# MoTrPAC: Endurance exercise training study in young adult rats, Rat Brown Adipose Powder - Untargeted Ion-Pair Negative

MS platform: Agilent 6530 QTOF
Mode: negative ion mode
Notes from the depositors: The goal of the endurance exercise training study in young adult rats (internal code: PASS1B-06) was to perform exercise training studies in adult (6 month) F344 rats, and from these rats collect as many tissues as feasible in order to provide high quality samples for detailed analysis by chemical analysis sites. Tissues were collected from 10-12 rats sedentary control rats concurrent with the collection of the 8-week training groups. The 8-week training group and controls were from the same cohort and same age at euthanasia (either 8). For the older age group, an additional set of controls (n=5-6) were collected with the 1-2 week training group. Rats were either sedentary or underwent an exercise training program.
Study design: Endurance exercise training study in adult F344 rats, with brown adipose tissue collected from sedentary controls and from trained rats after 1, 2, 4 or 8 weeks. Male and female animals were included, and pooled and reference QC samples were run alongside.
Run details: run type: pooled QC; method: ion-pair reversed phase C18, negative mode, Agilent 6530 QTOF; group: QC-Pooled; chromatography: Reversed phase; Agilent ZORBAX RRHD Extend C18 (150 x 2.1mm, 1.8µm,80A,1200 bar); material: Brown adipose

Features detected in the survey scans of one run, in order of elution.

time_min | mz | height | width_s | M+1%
15.31 | 1134.656 | 4.6e3 | 5 | 48
15.31 | 143.991 | 4.5e3 | 12 | -
15.31 | 382.295 | 3.5e3 | 5 | -
15.31 | 520.306 | 2.7e3 | 5 | -
15.31 | 385.270 | 2.6e3 | 5 | -
15.33 | 540.332 | 6.8e3 | 5 | -
15.33 | 414.268 | 4.3e3 | 5 | -
15.33 | 807.507 | 4.2e3 | 6 | 41
15.33 | 353.217 | 3.5e3 | 8 | -
15.33 | 456.413 | 3.4e3 | 4 | -
15.33 | 724.302 | 3.4e3 | 7 | 50
15.33 | 721.326 | 3.2e3 | 6 | 51
15.33 | 530.302 | 2.6e3 | 9 | -
15.33 | 394.182 | 2.4e3 | 5 | -
15.33 | 718.352 | 2.3e3 | 6 | -
15.33 | 804.536 | 2.2e3 | 4 | -
15.34 | 472.232 | 9.8e3 | 7 | -
15.34 | 950.387 | 5.8e3 | 5 | 46
15.34 | 806.500 | 3.9e3 | 8 | -
15.34 | 376.252 | 3.6e3 | 5 | -
15.34 | 820.515 | 3.2e3 | 9 | 67
15.34 | 904.567 | 2.6e3 | 6 | 72
15.34 | 982.671 | 2.2e3 | 5 | -
15.34 | 608.354 | 2.2e3 | 6 | -
15.36 | 1045.666 | 1.1e4 | 5 | 61
15.36 | 982.208 | 8.4e3 | 11 | -
15.36 | 484.364 | 7.6e3 | 7 | 36
15.36 | 813.256 | 6.5e3 | 9 | 40
15.36 | 351.221 | 5.8e3 | 5 | -
15.36 | 1067.648 | 5.0e3 | 5 | 51
15.36 | 487.339 | 4.8e3 | 8 | 45
15.36 | 161.093 | 4.3e3 | 5 | -
15.36 | 1152.624 | 4.1e3 | 5 | 50
15.36 | 381.246 | 3.7e3 | 10 | -
15.36 | 569.344 | 3.5e3 | 7 | -
15.36 | 502.373 | 2.5e3 | 9 | 37
15.36 | 570.341 | 2.4e3 | 8 | -
15.36 | 1068.191 | 2.2e3 | 10 | -
15.38 | 742.272 | 4.6e3 | 5 | 25
15.38 | 1152.163 | 4.1e3 | 5 | -
15.38 | 413.291 | 3.2e3 | 6 | -
15.38 | 401.266 | 3.0e3 | 5 | -
15.38 | 568.345 | 2.8e3 | 7 | -
15.38 | 827.249 | 2.7e3 | 5 | -
15.39 | 1058.603 | 6.5e3 | 5 | 54
15.39 | 485.283 | 4.4e3 | 5 | -
15.39 | 1143.581 | 3.7e3 | 5 | 54
15.39 | 966.640 | 3.7e3 | 4 | -
15.41 | 560.300 | 1.1e4 | 4 | 30
15.41 | 818.203 | 9.9e3 | 6 | 29
15.41 | 957.594 | 7.9e3 | 4 | 55
15.41 | 903.182 | 5.4e3 | 7 | 30
15.41 | 541.289 | 4.1e3 | 5 | -
15.41 | 979.575 | 3.9e3 | 4 | 48
15.41 | 1169.595 | 3.8e3 | 5 | 56
15.41 | 363.221 | 2.9e3 | 6 | -
15.41 | 1073.138 | 2.5e3 | 7 | -
15.41 | 645.280 | 2.4e3 | 4 | -
15.43 | 1078.668 | 1.1e4 | 6 | 61
15.43 | 1104.684 | 1.1e4 | 5 | 68
15.43 | 665.340 | 8.1e3 | 6 | 35
15.43 | 437.290 | 7.3e3 | 5 | -
15.43 | 1084.618 | 7.2e3 | 4 | 59
15.43 | 662.366 | 7.2e3 | 7 | 32
15.43 | 1163.645 | 4.3e3 | 7 | 62
15.43 | 988.159 | 4.0e3 | 6 | -
15.43 | 613.287 | 4.0e3 | 6 | -
15.43 | 566.349 | 2.2e3 | 5 | -
15.44 | 1189.663 | 5.4e3 | 5 | 45
15.44 | 435.252 | 5.3e3 | 6 | -
15.44 | 729.387 | 4.2e3 | 5 | 38
15.44 | 1052.335 | 4.0e3 | 10 | 58
15.44 | 630.377 | 2.7e3 | 5 | -
15.46 | 1008.224 | 7.7e3 | 7 | 32
15.46 | 524.305 | 7.1e3 | 5 | -
15.46 | 395.248 | 6.5e3 | 4 | -
15.46 | 748.549 | 6.4e3 | 5 | 51
15.46 | 529.426 | 6.1e3 | 5 | -
15.46 | 1093.203 | 5.4e3 | 6 | 36
15.46 | 420.198 | 4.9e3 | 5 | -
15.46 | 633.353 | 4.2e3 | 7 | 47
15.46 | 1178.180 | 3.8e3 | 7 | 38
15.46 | 498.248 | 3.5e3 | 8 | -
15.46 | 435.129 | 3.2e3 | 5 | -
15.46 | 417.225 | 3.0e3 | 5 | -
15.46 | 457.401 | 2.5e3 | 8 | -
15.48 | 848.580 | 5.7e3 | 4 | 63
15.48 | 603.437 | 4.9e3 | 4 | 58
15.49 | 607.494 | 5.1e3 | 4 | -
15.49 | 677.455 | 2.8e3 | 4 | -
15.49 | 509.147 | 2.2e3 | 5 | -
15.51 | 1120.669 | 2.8e3 | 5 | 73
15.53 | 411.300 | 4.5e3 | 6 | 42
15.53 | 439.275 | 4.2e3 | 6 | -
15.53 | 1094.653 | 3.8e3 | 5 | 74
15.53 | 766.301 | 2.9e3 | 5 | 40
15.53 | 313.170 | 2.9e3 | 41 | -
15.53 | 1179.630 | 2.5e3 | 6 | 61
15.53 | 390.311 | 2.4e3 | 22 | -
15.54 | 241.217 | 1.0e4 | 5 | 17
15.54 | 1109.186 | 8.4e3 | 7 | 37
15.54 | 1194.162 | 5.2e3 | 7 | 38
15.54 | 1058.595 | 3.2e3 | 5 | -
15.54 | 506.300 | 3.1e3 | 4 | -
15.54 | 526.458 | 2.2e3 | 6 | 35
15.56 | 521.261 | 1.1e4 | 6 | -
15.56 | 606.239 | 7.0e3 | 6 | 33
15.56 | 691.216 | 6.2e3 | 5 | 35
15.56 | 483.301 | 3.2e3 | 5 | -
15.56 | 743.447 | 3.1e3 | 9 | 47
15.56 | 518.288 | 2.9e3 | 6 | -
15.56 | 861.171 | 2.6e3 | 8 | 37
15.56 | 499.278 | 2.4e3 | 6 | -
15.58 | 538.350 | 7.6e3 | 5 | 33
15.58 | 470.214 | 6.7e3 | 5 | -
15.58 | 776.194 | 4.7e3 | 6 | 30
15.58 | 798.565 | 3.7e3 | 5 | 55
15.58 | 473.189 | 3.5e3 | 5 | -
15.58 | 824.587 | 2.4e3 | 5 | -
15.58 | 946.147 | 2.4e3 | 6 | -
15.59 | 485.145 | 4.9e3 | 5 | -
15.59 | 467.238 | 4.3e3 | 6 | -
15.59 | 504.309 | 3.6e3 | 6 | -
15.59 | 881.236 | 2.7e3 | 4 | -
15.59 | 796.259 | 2.3e3 | 5 | -
15.61 | 623.417 | 9.0e3 | 8 | 44
15.61 | 609.351 | 8.9e3 | 5 | 32
15.61 | 466.295 | 5.5e3 | 6 | -
15.61 | 737.487 | 4.7e3 | 5 | 39
15.61 | 606.377 | 2.9e3 | 6 | 55
15.61 | 708.394 | 2.4e3 | 8 | 38
15.63 | 716.237 | 8.4e3 | 7 | 60
15.63 | 801.215 | 7.0e3 | 7 | 59
15.63 | 886.192 | 5.0e3 | 7 | 64
15.63 | 971.170 | 5.0e3 | 6 | 53
15.63 | 546.282 | 4.4e3 | 5 | -
15.63 | 594.341 | 3.9e3 | 6 | -
15.63 | 358.296 | 3.5e3 | 4 | -
15.63 | 1056.148 | 3.3e3 | 6 | -
15.63 | 520.312 | 3.0e3 | 6 | -
15.63 | 1141.124 | 2.4e3 | 5 | 77
15.63 | 699.384 | 2.2e3 | 6 | -
15.64 | 645.200 | 6.6e3 | 6 | -
15.64 | 560.223 | 6.6e3 | 5 | 28
15.64 | 605.454 | 6.3e3 | 4 | 54
15.64 | 656.315 | 5.5e3 | 6 | 34
15.64 | 730.179 | 4.6e3 | 6 | 32
15.64 | 815.156 | 3.9e3 | 6 | 29
15.64 | 900.133 | 3.0e3 | 5 | -
15.64 | 985.112 | 2.7e3 | 4 | -
15.64 | 596.281 | 2.7e3 | 4 | -
15.66 | 788.582 | 7.2e3 | 5 | 58
15.66 | 547.279 | 6.4e3 | 6 | 28
15.66 | 826.270 | 4.4e3 | 6 | 50
15.66 | 911.246 | 4.2e3 | 6 | 25
15.66 | 741.291 | 3.1e3 | 7 | -
15.66 | 996.225 | 2.9e3 | 7 | 51
15.68 | 666.432 | 9.7e3 | 5 | 41
15.68 | 299.259 | 8.8e3 | 5 | 21
15.68 | 449.189 | 7.5e3 | 6 | 23
15.68 | 883.678 | 7.1e3 | 5 | 69
15.68 | 609.526 | 5.0e3 | 8 | 50
15.68 | 544.282 | 4.0e3 | 53 | -
15.68 | 774.565 | 3.8e3 | 6 | -
15.68 | 680.297 | 3.4e3 | 6 | -
15.68 | 748.437 | 3.2e3 | 4 | -
15.68 | 531.191 | 3.0e3 | 5 | -
15.68 | 1081.202 | 2.6e3 | 6 | -
15.68 | 567.342 | 2.2e3 | 9 | -
15.68 | 458.170 | 2.2e3 | 7 | -
15.69 | 443.240 | 1.1e4 | 6 | 23
15.69 | 461.144 | 9.9e3 | 7 | 21
15.69 | 642.362 | 4.9e3 | 7 | -
15.69 | 528.217 | 3.4e3 | 6 | -
15.69 | 1057.145 | 2.2e3 | 6 | -
15.71 | 416.284 | 7.2e3 | 5 | 37
15.71 | 370.296 | 4.4e3 | 5 | -
15.71 | 953.041 | 2.5e3 | 21 | -
15.71 | 495.302 | 2.2e3 | 59 | -
15.73 | 1166.696 | 6.9e3 | 8 | -
15.73 | 433.292 | 6.5e3 | 5 | 26
15.73 | 631.472 | 4.3e3 | 4 | 34
15.73 | 736.056 | 2.8e3 | 10 | -
15.73 | 495.139 | 2.3e3 | 26 | -
15.74 | 508.306 | 4.7e3 | 6 | 35
15.76 | 411.251 | 1.0e4 | 4 | 24
15.76 | 414.226 | 9.9e3 | 6 | 28
15.76 | 565.288 | 9.0e3 | 5 | 26
15.76 | 650.264 | 5.9e3 | 5 | 28
15.76 | 384.312 | 4.5e3 | 8 | 38
15.76 | 735.241 | 4.3e3 | 6 | -
15.76 | 540.366 | 3.6e3 | 8 | 48
15.76 | 820.219 | 3.0e3 | 5 | -
15.76 | 802.596 | 2.9e3 | 5 | 61
15.76 | 387.286 | 2.7e3 | 5 | -
15.76 | 791.288 | 2.5e3 | 5 | -
15.78 | 543.341 | 8.1e3 | 6 | 34
15.78 | 852.612 | 4.5e3 | 5 | -
15.78 | 706.311 | 4.2e3 | 6 | -
15.79 | 1108.714 | 8.0e3 | 5 | 54
